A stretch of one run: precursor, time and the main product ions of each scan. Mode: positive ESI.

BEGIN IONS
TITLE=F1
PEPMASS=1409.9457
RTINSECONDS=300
160.0421 46
309.1262 72
353.1162 999
354.1194 190
705.2255 176
1057.3341 36
END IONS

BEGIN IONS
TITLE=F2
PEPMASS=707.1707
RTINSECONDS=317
100.0384 30
128.0522 122
160.0417 620
174.0576 520
177.1018 100
217.0637 87
309.1264 487
335.1061 38
353.1160 999
357.0870 80
END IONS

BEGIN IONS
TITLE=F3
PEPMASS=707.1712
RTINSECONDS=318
114.0366 36
128.0521 155
136.0755 51
160.0420 627
174.0577 490
177.1019 106
217.0638 91
263.1206 94
309.1263 533
353.1161 999
355.1150 73
END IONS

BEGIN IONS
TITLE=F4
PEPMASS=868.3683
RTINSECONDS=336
102.0545 41
175.1066 197
289.1507 154
504.1569 172
868.3680 999
END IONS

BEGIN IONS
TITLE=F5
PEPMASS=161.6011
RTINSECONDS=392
70.0648 52
114.0365 999
160.0420 756
END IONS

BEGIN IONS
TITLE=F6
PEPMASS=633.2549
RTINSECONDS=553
205.0954 86
255.1112 154
285.1209 55
299.1380 925
327.1315 73
633.2535 999
END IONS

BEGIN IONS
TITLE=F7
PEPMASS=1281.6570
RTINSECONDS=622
119.0849 76
415.2119 315
441.1603 83
1219.6257 93
1220.0508 77
1222.1997 999
1228.8018 93
1278.6697 181
1279.0020 111
END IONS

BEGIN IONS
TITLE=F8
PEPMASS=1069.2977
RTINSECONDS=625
102.0545 488
120.0804 999
173.1278 777
201.1232 727
216.0969 966
241.0809 524
276.1328 311
288.1545 616
312.1182 807
315.1647 340
441.1620 737
END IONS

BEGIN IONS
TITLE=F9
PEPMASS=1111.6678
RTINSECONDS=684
104.1065 947
184.0725 999
507.2476 41
526.3289 38
544.3398 597
566.3226 47
568.3399 534
1109.6508 50
1111.6702 962
END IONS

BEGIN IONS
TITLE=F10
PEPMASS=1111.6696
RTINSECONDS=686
104.1066 886
184.0727 999
507.2473 60
544.3403 578
550.3296 30
566.3231 65
568.3403 489
1109.6547 70
1111.6711 884
END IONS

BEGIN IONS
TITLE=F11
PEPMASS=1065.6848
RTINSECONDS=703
104.1064 724
184.0723 999
258.1100 33
478.3279 54
496.3390 744
552.3427 35
570.3550 516
1063.6703 34
1065.6862 934
END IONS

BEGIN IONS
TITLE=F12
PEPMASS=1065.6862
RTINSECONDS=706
104.1066 802
184.0724 999
496.3392 725
552.3443 35
570.3553 472
1063.6711 67
1065.6871 899
END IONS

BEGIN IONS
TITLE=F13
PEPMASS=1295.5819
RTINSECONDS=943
637.3060 73
659.2878 999
660.2911 365
974.9523 26
977.9402 156
1293.6055 71
1295.5880 562
END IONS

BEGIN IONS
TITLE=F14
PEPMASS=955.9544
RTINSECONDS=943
525.1800 27
581.2432 309
637.3055 999
END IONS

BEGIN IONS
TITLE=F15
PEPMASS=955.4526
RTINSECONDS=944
525.1812 28
581.2433 286
637.3051 999
END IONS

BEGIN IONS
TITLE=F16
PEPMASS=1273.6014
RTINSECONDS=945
581.2437 165
637.3062 999
638.3099 382
1273.6050 299
END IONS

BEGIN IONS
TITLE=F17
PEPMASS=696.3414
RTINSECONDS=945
147.1159 77
239.0464 51
337.0231 227
393.0869 327
525.1797 240
581.2427 446
637.3050 999
659.2876 135
END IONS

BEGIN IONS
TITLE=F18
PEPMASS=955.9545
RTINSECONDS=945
525.1790 27
581.2430 286
637.3051 999
END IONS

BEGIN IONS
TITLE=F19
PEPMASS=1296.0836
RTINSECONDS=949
637.3068 42
659.2881 999
660.2912 337
661.2947 68
977.9376 184
END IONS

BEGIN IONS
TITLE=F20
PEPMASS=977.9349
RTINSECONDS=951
637.3060 153
659.2874 868
977.9373 999
END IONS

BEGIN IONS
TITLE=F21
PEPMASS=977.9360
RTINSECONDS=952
637.3041 168
659.2867 999
660.2901 385
977.9377 885
END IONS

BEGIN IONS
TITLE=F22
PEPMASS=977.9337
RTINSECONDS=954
339.2843 23
637.3046 146
659.2863 999
977.9362 858
END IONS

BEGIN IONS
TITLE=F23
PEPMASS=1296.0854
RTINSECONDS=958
659.2866 999
660.2903 332
977.9362 202
END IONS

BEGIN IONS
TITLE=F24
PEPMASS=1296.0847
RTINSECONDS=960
659.2870 999
660.2907 360
977.9355 253
END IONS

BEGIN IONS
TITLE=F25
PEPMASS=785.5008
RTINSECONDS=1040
86.0959 42
146.9813 100
184.0729 784
267.1931 110
315.1049 400
333.1147 52
493.3863 205
639.4437 62
785.5016 999
END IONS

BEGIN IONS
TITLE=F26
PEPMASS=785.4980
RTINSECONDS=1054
86.0955 27
184.0725 999
315.1041 188
493.3851 93
559.3090 32
785.5001 497
END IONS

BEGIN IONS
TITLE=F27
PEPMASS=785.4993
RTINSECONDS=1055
86.0952 28
184.0722 999
315.1044 176
493.3849 89
559.3075 37
785.4997 445
END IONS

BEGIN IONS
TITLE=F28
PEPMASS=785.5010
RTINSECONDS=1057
86.0956 42
184.0728 999
315.1043 137
493.3847 84
785.4998 391
END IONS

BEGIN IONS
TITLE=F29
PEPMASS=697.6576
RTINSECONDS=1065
86.0960 30
184.0725 726
360.3230 999
END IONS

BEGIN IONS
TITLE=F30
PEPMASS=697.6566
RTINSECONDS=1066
86.0959 43
184.0726 999
360.3234 674
END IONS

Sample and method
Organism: Mus musculus
MS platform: impact II
Preparation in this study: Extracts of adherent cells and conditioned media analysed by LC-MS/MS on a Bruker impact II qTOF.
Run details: treatment: exposed to B. thailandensis; time: 24 h post exposure; material: conditioned medium; strain: LA-4
Data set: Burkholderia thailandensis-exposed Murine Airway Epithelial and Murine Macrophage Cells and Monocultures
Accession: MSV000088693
